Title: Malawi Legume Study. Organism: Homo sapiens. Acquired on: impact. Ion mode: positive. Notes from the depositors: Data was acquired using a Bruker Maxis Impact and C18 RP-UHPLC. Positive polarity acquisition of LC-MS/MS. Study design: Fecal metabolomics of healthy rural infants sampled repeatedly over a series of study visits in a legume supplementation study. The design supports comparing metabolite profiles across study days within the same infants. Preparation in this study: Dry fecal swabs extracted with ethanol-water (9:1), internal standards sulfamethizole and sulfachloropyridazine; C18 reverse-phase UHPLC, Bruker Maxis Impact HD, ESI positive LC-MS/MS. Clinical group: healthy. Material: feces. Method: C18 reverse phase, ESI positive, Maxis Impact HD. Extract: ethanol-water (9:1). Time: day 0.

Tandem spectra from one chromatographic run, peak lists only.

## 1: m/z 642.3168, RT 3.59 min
strong (>30%): 642.3114
medium (5-30%): 127.0377 145.0514 167.0729 177.0541 189.1661 205.1012 206.1092 245.1304 267.1247 285.1652 303.0977 333.1341 369.0819 375.9513 398.1833 453.2266 458.1614 478.1382 491.2572 493.7258 497.9896 504.7385 564.6334 580.1696 582.6584 602.0286 640.2776

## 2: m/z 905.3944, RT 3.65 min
strong (>30%): 905.3945
weak (<5%): 177.0543 188.1212 357.1293 370.1292 385.9852 431.1428 476.8556 484.2244 491.0790 494.7126 552.1299 597.1987 598.2291 599.2036 603.1870 603.2806 622.0474 626.2719 700.9791 748.1652 749.3212 801.4244 815.1340 894.3499 897.3126 898.3813 903.2916

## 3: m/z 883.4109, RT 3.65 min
strong (>30%): 323.0918 617.2505 883.4239
medium (5-30%): 130.0745 167.0786 201.0544 207.0747 250.1409 256.0592 267.1721 291.0592 298.1055 304.8770 324.0972 380.1013 422.1595 423.1615 424.1675 439.1874 440.1911 531.8146 581.2477 589.2514 590.2598 616.6946 618.2477 645.6129 721.8039

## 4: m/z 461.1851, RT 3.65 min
strong (>30%): 461.1866
medium (5-30%): 81.0720 142.9453 149.0277 195.1307 196.1437 199.1555 215.0151 219.0930 292.1148 304.1645 315.1118 316.1712 321.1002 339.1258 340.2371 346.1127 349.2224 360.9602 364.2079 426.1305 436.1339 441.2240 443.7037 444.9460 452.6675 453.1610 459.2236

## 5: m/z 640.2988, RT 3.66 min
strong (>30%): 640.3007
medium (5-30%): 93.0676 189.1008 190.0495 193.0383 197.1313 204.9769 205.1223 223.0364 230.1426 246.9209 268.2721 287.2023 291.0344 309.9431 381.0383 409.1017 445.7229 457.0534 461.1913 543.2104 562.1143 562.9792 589.1287 599.1621 602.0300 622.0239 638.3181

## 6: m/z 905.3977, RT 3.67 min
strong (>30%): 905.3971
medium (5-30%): 597.2145 903.3696
weak (<5%): 147.0433 207.0678 208.0646 334.9978 343.1173 374.9455 476.1721 489.1841 492.1351 528.2010 532.5016 562.1116 591.2949 595.2098 639.1139 681.7543 685.7277 762.1968 819.2825 836.9617 870.1536 883.4103 890.4506 902.4794 903.8069

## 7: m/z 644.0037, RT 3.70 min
strong (>30%): 644.0106
medium (5-30%): 162.0466 267.9524 355.2629 397.1056 453.5457 547.1335 602.0190 622.0424 640.3013 641.0050 642.3489
weak (<5%): 159.0976 192.1142 201.1249 214.0609 220.0792 241.0471 308.0579 343.2663 344.9008 389.1632 500.1178 571.3334 607.6640 626.2710 641.2393 641.9484

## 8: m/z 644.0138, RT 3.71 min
strong (>30%): 644.0102
medium (5-30%): 121.0977 202.9804 211.0294 230.0546 253.1781 267.1652 331.0627 332.1118 337.2023 351.3979 378.2093 384.1793 445.1140 449.2235 452.1882 528.0557 529.9918 567.4541 574.5791 578.5800 581.2407 600.1683 602.0142 622.0342 640.9766 641.3105 641.4932

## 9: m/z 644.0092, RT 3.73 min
strong (>30%): 644.0096
medium (5-30%): 86.0926 155.1213 177.0598 207.0713 213.1025 234.9759 246.0137 247.0251 257.0786 257.1134 319.1825 359.1501 371.8154 377.0399 413.6580 415.4093 517.9885 525.8364 526.1925 543.1365 551.6633 569.3374 582.0208 602.0231 606.4839 622.0125 641.0042

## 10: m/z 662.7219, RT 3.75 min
strong (>30%): 662.7218
medium (5-30%): 132.0903 177.0543 177.0713 244.0040 312.1489 409.1106 421.1724 427.8942 489.1420 553.6439 571.1312 585.1857 605.0872 612.5437 614.2034 622.0228 648.7361 649.2184 651.7597 654.2163 654.7153 656.7363 659.3052 659.9991 660.2608 660.3105 660.4132

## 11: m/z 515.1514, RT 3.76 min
strong (>30%): 177.0559
medium (5-30%): 84.0801 89.0604 120.0842 145.0287 146.0324 149.0605 182.0855 203.0778 207.1376 221.1170 223.0253 233.1016 258.9184 281.0781 299.1308 303.0763 304.0883 335.0865 341.1948 352.0733 353.0660 366.0061 438.8679 444.9218 483.2560 513.0836 515.1551

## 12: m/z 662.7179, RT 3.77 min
strong (>30%): 612.1974 640.7064 653.7021 662.7177
medium (5-30%): 130.0616 147.0406 229.1024 272.1069 284.1400 330.1427 404.0856 405.1558 467.0703 497.1593 554.6607 557.0592 558.0269 566.2086 597.2247 598.1995 612.6882 612.7156 613.1966 622.0338 640.9996 648.7225 654.2138 654.7564

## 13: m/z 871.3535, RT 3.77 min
strong (>30%): 871.3571
medium (5-30%): 393.4132 520.0050 869.3510
weak (<5%): 115.0919 202.0633 213.1307 283.0856 300.0167 327.1266 335.0987 385.0671 406.1799 457.3627 459.6799 467.1237 471.1048 560.0885 577.2098 595.2007 604.6223 631.9860 660.2230 753.0416 856.3448 857.3432 863.8087 869.5496

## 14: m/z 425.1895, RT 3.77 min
strong (>30%): 147.0449 177.0527 291.0649
medium (5-30%): 86.0947 118.9902 140.0685 145.0335 148.0266 149.0622 152.9897 153.0930 172.9897 178.0524 223.0947 225.1520 233.1310 236.1602 263.1450 265.1096 291.0293 300.9677 313.1052 323.0974 347.1304 347.8721 352.1303 385.6607 395.0345

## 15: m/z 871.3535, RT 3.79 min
strong (>30%): 871.3526
medium (5-30%): 136.0798 163.0592 174.0591 239.0685 259.0944 264.0221 301.0248 349.0615 403.9775 413.0713 441.1911 444.1646 451.1875 453.1970 496.9697 503.5901 524.6541 595.2301 609.2255 621.9832 626.6797 665.0162 705.0239 823.3414 830.6464 857.3299 869.3388

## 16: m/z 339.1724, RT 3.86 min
strong (>30%): 144.0813 337.1034
medium (5-30%): 137.0608 161.1058 339.1709
weak (<5%): 138.0576 145.0488 145.0831 165.1001 166.1012 173.0116 177.0565 187.0906 192.0921 195.0762 220.1086 247.1176 266.1143 267.1260 284.0374 285.1076 295.1466 296.9347 309.1185 312.8759 324.2039 336.3302 336.7774

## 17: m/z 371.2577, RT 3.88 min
strong (>30%): 133.1069 136.0600 162.0291 169.0957 209.1269 211.1525 235.1729 242.9209 247.9331 254.9293 269.9342 271.9295 276.0727 286.9878 297.6873 309.9536 313.7460 318.9995 319.2985 322.9561 329.0067 339.9630 349.0102 353.2368 354.2509 355.2486 358.0995 359.0091

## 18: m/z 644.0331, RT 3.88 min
strong (>30%): 121.0689 167.0760 177.0531 209.0881 242.0210 247.0203 287.1478 322.2118 329.0243 366.4202 382.1535 417.2134 455.1318 473.1448 493.1996 498.2691 533.1202 555.4848 582.0092 583.9189 601.2229 602.0236 603.0666 637.9702 641.0131 641.3817 641.4942 642.0063

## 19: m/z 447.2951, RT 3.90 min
strong (>30%): 447.2933
medium (5-30%): 96.0897 122.0676 175.0370 177.0548 189.0542 199.1818 211.1429 224.9375 230.1238 242.9529 273.1491 274.1221 291.1920 320.0972 329.0674 335.9691 338.1028 342.0565 349.1656 380.1665 384.0166 390.0808 445.2543 445.3490
weak (<5%): 339.2059 342.3341 395.2959

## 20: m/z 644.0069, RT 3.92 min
strong (>30%): 644.0071
medium (5-30%): 89.1065 161.0178 167.0669 169.0965 190.0462 266.1363 267.2418 271.0554 286.1878 287.1299 313.1062 414.2325 445.7952 466.1482 498.2986 538.0065 557.1887 558.5272 594.1950 603.0531 605.4116 630.8729 640.9916 641.8209 642.1835
weak (<5%): 319.0974 463.0163

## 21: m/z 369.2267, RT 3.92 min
strong (>30%): 369.2249
medium (5-30%): 135.1150 145.1017 156.9958 167.1016 171.0970 195.1150 221.1496 246.2758 259.1694 261.1816 263.1625 267.9717 313.2095 317.9864 328.0097 331.7331 338.0015 340.1768 348.6862 353.2573 354.7249 355.2658 355.9669 360.0073 367.1469 367.2133

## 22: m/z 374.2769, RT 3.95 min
strong (>30%): 355.2622 356.2680
medium (5-30%): 119.0849 145.1026 159.1158 213.1635 245.1534 337.2483 357.2721 374.2781
weak (<5%): 109.0985 121.1017 131.0843 133.1003 135.1170 147.1180 161.1323 171.1194 173.1317 175.1466 185.1290 187.1482 199.1448 227.1806 241.1951 247.1713 259.1684 261.1826

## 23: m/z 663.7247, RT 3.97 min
strong (>30%): 177.0554 622.0333 654.7122 663.7285
medium (5-30%): 120.0783 187.0744 235.0931 239.2746 271.0982 325.0246 422.1734 434.6692 484.0032 507.8845 514.2356 545.6459 583.6345 589.1908 590.1790 611.1192 621.9374 625.2260 632.7004 642.2117 649.7363 650.2301 655.2076 655.7444

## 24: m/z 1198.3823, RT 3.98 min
strong (>30%): 1198.3756
medium (5-30%): 141.0991 151.0712 171.0594 220.1158 224.1013 258.1236 365.0249 488.0752 490.4119 524.0912 607.1108 625.1337 723.1990 731.3765 731.4333 748.3381 755.0901 820.4617 844.1638 910.2938 924.3201 937.1819 969.2195 1011.7628 1049.5886 1078.6923 1180.3993

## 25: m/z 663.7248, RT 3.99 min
strong (>30%): 622.0311 663.7257
medium (5-30%): 86.0968 177.0604 185.0960 199.0694 217.1361 256.1510 257.1494 337.1018 438.9901 447.3302 478.9252 483.5858 494.2060 510.1111 530.7493 539.6631 614.1909 641.5082 644.3381 649.7378 651.2407 654.7152 655.2195 655.7138 656.2361 661.0256

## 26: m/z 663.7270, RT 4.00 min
strong (>30%): 663.7213
medium (5-30%): 146.1181 177.0542 198.0721 215.1341 217.1341 235.0714 240.1053 252.0907 263.0347 323.1003 337.1066 448.1303 498.1562 527.2115 563.2184 570.6890 576.6919 596.7237 611.2056 613.2325 622.0269 633.2477 640.7256 641.1906 649.7255 654.7076 655.7250

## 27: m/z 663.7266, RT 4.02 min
strong (>30%): 159.0878 217.1337 256.1459 284.1388 641.2129 650.2304 655.2241 656.2324 663.7298
medium (5-30%): 86.0579 120.0866 171.1108 294.1422 302.0584 330.1967 337.1017 346.1704 406.1299 448.1316 602.0082 613.1912 616.2329 630.2754 631.5443 642.7289 650.7348 654.7068 660.3544

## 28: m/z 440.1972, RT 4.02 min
strong (>30%): 177.0546
medium (5-30%): 83.0245 86.0977 137.0612 145.0289 178.0594 179.0671 195.2447 201.0557 237.0713 256.1765 264.1479 276.0410 291.0651 291.1307 293.0696 302.8664 304.0389 308.0689 320.0751 325.1052 341.1617 351.0832 352.0933 413.0861 413.2222 440.1938
weak (<5%): 119.0511

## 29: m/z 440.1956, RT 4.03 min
strong (>30%): 177.0545
medium (5-30%): 117.0374 145.0293 178.0615 247.1564 265.1523 325.1056 332.2388 351.0863 352.0846 440.1952
weak (<5%): 137.0613 138.0618 149.0579 177.0173 193.0843 235.9428 238.1027 257.1974 279.0638 293.0899 323.0925 337.2272 356.2026 369.0117 381.0327 391.9864 421.1577

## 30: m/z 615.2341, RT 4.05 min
strong (>30%): 177.0531 615.2267
medium (5-30%): 140.0754 151.0663 177.0021 192.9957 206.9848 235.1058 242.9396 245.9359 278.9796 287.9421 293.0268 297.1102 298.0670 308.9346 322.9643 352.1257 393.1479 408.1466 421.1426 422.1487 434.1622 439.1967 453.8576 508.2041 612.2499 613.2750

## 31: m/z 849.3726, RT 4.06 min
strong (>30%): 147.0450 177.0536 325.1106 351.0746 849.3717
medium (5-30%): 148.0465 178.0592 207.0673 208.0686 218.1156 250.0626 261.1225 265.0943 265.1548 282.0314 283.0551 291.1335 295.1519 307.0888 308.0609 308.1137 326.1085 413.1783 439.1861 440.1925 499.1058 558.2005 704.3160

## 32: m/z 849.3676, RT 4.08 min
strong (>30%): 147.0406 177.0526 291.1334 351.0872 849.3711
medium (5-30%): 145.0290 178.0524 265.1591 293.0814 307.0908 325.1057 352.0893 370.9342 399.2412 439.1730 440.1886 510.6672 527.0472 538.1856 543.0929 555.8918 574.1378 575.3751 666.3765 674.3328 704.3329 758.8788 766.5550

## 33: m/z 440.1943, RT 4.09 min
strong (>30%): 177.0543
medium (5-30%): 145.0287 149.0611 178.0571 293.0793 307.0921 325.1075
weak (<5%): 117.0349 146.0350 150.0642 179.0099 233.0647 265.0884 265.1555 266.0834 282.0939 302.8955 308.0663 308.1001 308.9683 326.1063 349.0031 352.0863 384.1329 405.3335 422.1968 423.0883 438.0511

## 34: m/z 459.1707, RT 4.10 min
strong (>30%): 178.0583 459.1683
medium (5-30%): 145.0256 172.0980 173.1265 177.0246 177.0552 189.9978 201.0587 204.1556 228.1010 230.1240 230.8761 245.1318 254.0086 296.1225 297.0402 330.2326 331.1797 363.1364 371.1364 391.2446 415.9388 429.6564 437.1631 440.1235 442.6740 451.1480

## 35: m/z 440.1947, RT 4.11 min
strong (>30%): 177.0550
medium (5-30%): 145.0281 149.0619 178.0574 308.0695 325.1094
weak (<5%): 115.0794 117.0312 135.1162 146.0226 177.0086 201.0558 206.1414 247.0756 249.0553 265.0874 265.1602 270.1164 282.0880 292.1415 292.2324 307.0951 323.0941 326.1141 351.0913 352.0958 426.4901 440.1972

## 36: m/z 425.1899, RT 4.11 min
strong (>30%): 147.0423 177.0543 178.0590
medium (5-30%): 119.0512 145.0297 148.0456 149.0615 159.0894 198.0944 205.0134 229.0741 265.0986 266.0464 275.0732 307.0876 308.0722 309.0592 321.2046 325.1089 326.1123 346.9937 351.0841 352.0870 353.0909 375.0490 402.9652 422.1522 423.1925

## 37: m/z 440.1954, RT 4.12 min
strong (>30%): 177.0535
medium (5-30%): 145.0282 178.0564 291.1300 325.1052 351.0894
weak (<5%): 84.0815 89.0586 117.0301 131.0638 137.0621 144.9747 146.0317 149.0578 205.0662 245.0378 248.0422 250.0594 265.1539 287.0345 307.0144 308.0701 308.1059 326.1085 339.2249 352.0931 411.2636 413.2212

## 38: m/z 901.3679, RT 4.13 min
strong (>30%): 901.3596
medium (5-30%): 132.0792 136.0745 207.0680 235.1015 291.0560 325.0447 374.2992 422.6559 499.1831 500.2501 502.2355 519.4479 525.9617 574.1357 584.1688 592.6465 595.2131 637.9088 638.2090 682.7029 710.2697 714.6381 743.4265 748.8041 836.0837 885.3029 897.4364

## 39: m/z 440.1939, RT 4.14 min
strong (>30%): 177.0536
medium (5-30%): 145.0284 178.0567 308.0664 351.0884
weak (<5%): 117.0349 137.0613 146.0308 149.0588 151.0718 159.1154 166.0829 177.0094 179.0634 265.1558 291.1320 307.1023 309.0713 325.1046 352.0901 384.2945 401.3089 422.1581 440.1909

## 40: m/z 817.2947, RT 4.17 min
strong (>30%): 147.0439 177.0523 817.2903
medium (5-30%): 117.0332 145.0261 149.0579 178.0564 332.3068 335.0953 339.1199 355.1121 367.1144 368.8548 373.2726 407.1550 437.3407 439.1967 440.1924 441.1957 653.2503 795.3140 813.3093 814.3280
weak (<5%): 281.0856 299.1558 337.0959 667.3634 815.2952

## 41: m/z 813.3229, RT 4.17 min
strong (>30%): 147.0457 177.0559 335.0830 455.3473 456.3591 813.3299
medium (5-30%): 119.0488 145.0275 178.0594 179.1499 187.1528 209.0811 213.0567 336.0904 339.1031 347.1160 355.1136 367.0891 367.1261 372.3291 392.9785 402.3013 407.1690 438.3350 441.1982 527.9562 632.2742 795.3122

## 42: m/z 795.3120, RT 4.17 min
strong (>30%): 147.0426 177.0528 265.1555 795.3090
medium (5-30%): 119.0494 145.0326 148.0483 159.0930 162.0590 178.0592 231.0616 330.1693 331.1005 348.0700 365.0997 367.0706 367.1172 368.1216 473.2227 570.8345 619.2667 630.8160 646.2389 649.2745 657.5258 667.7463 696.6045 777.2859

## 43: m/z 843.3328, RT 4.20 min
strong (>30%): 177.0524
medium (5-30%): 121.0262 145.0302 146.0385 161.0590 179.0676 193.0540 205.0765 213.0556 242.1847 262.1091 265.1658 357.8516 367.1192 394.9539 439.1930 482.9912 527.1520 530.1254 546.5157 551.4360 577.1510 622.0328 635.1129 650.9405 825.3206 831.4124 841.1489

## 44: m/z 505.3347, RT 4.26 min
strong (>30%): 505.3361
weak (<5%): 85.0517 105.0664 121.1018 135.0717 147.0408 157.0456 158.9739 180.0278 186.0636 218.9782 239.1443 273.0228 279.0439 281.1112 294.2260 331.0279 349.9625 365.9554 390.6523 392.0487 407.1260 411.4438 419.2036 442.9919 464.0946 481.2460 482.1737

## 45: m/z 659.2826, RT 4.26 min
strong (>30%): 145.0278 177.0561
medium (5-30%): 89.0356 106.0826 146.0325 155.0013 178.0570 179.0177 186.0352 201.0537 255.1975 265.1552 274.0707 287.0112 291.1511 298.9829 308.0554 318.6774 323.0925 350.0915 421.1937 439.2523 587.1514 602.0267 643.2786 647.1524 656.2406 659.2842

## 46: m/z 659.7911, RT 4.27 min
strong (>30%): 177.0543
medium (5-30%): 89.0602 147.0410 178.0552 188.1064 265.1509 315.1824 351.0813 422.1707 437.1684 439.1852 441.2084 465.1706 471.0360 571.2639 574.5764 574.9791 608.9789 637.7080 659.7849
weak (<5%): 175.0378 280.0811 302.1811 316.9101 337.0938 572.7446 604.5947 657.3851

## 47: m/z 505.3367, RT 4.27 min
strong (>30%): 505.3361
medium (5-30%): 86.0962 95.0856 121.0748 189.1639 312.6842 315.0340 338.3376 387.7865 434.0684 443.3185 481.2515 503.2977
weak (<5%): 123.0456 147.0470 168.0611 169.0081 195.0596 244.0577 303.9906 373.1738 393.0668 399.1951 420.1525 425.9941 447.1418 457.9666 503.7530

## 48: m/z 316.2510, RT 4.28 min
strong (>30%): 85.0278 149.0600 316.2474
medium (5-30%): 85.1003 95.0522 105.0331 142.1570 144.1015 150.0651 166.1021 190.9607 195.0785 202.0868 203.0186 217.0403 217.0718 229.0523 243.8816 247.0287 260.1071 267.0061 277.0124 294.0070 299.2122 302.0361 306.1834 314.2413 314.2743

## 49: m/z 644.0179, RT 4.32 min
strong (>30%): 644.0134
medium (5-30%): 149.0587 171.0715 172.9875 177.0546 190.0865 204.0600 227.0198 268.8762 343.1138 372.9440 374.8735 388.8883 470.5378 481.1202 553.1304 563.6398 571.0068 580.9556 582.0137 588.4681 588.8381 599.5138 603.0245 641.0114 641.5044 642.3665
weak (<5%): 205.0129

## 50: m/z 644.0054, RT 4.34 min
strong (>30%): 644.0056
medium (5-30%): 140.0748 170.8983 177.0523 215.1807 325.1137 342.2353 417.7423 536.2680 602.0175 640.9978 641.5142 642.4307
weak (<5%): 98.9872 207.0909 342.1013 344.8781 357.0100 399.9171 442.8605 572.0908 573.1362 573.8414 599.1284 601.2701 603.2146 615.0070 628.0414

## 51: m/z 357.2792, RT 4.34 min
strong (>30%): 357.2769
medium (5-30%): 101.0662 105.0722 109.1000 115.0832 121.1027 133.1029 135.1168 156.1423 165.0914 186.1376 189.1685 192.1732 195.0254 198.8866 216.1864 217.1976 247.1680 281.1606 282.9429 294.1019 302.9244 314.1488 314.1927 321.1131 345.1399 349.0052 355.2696
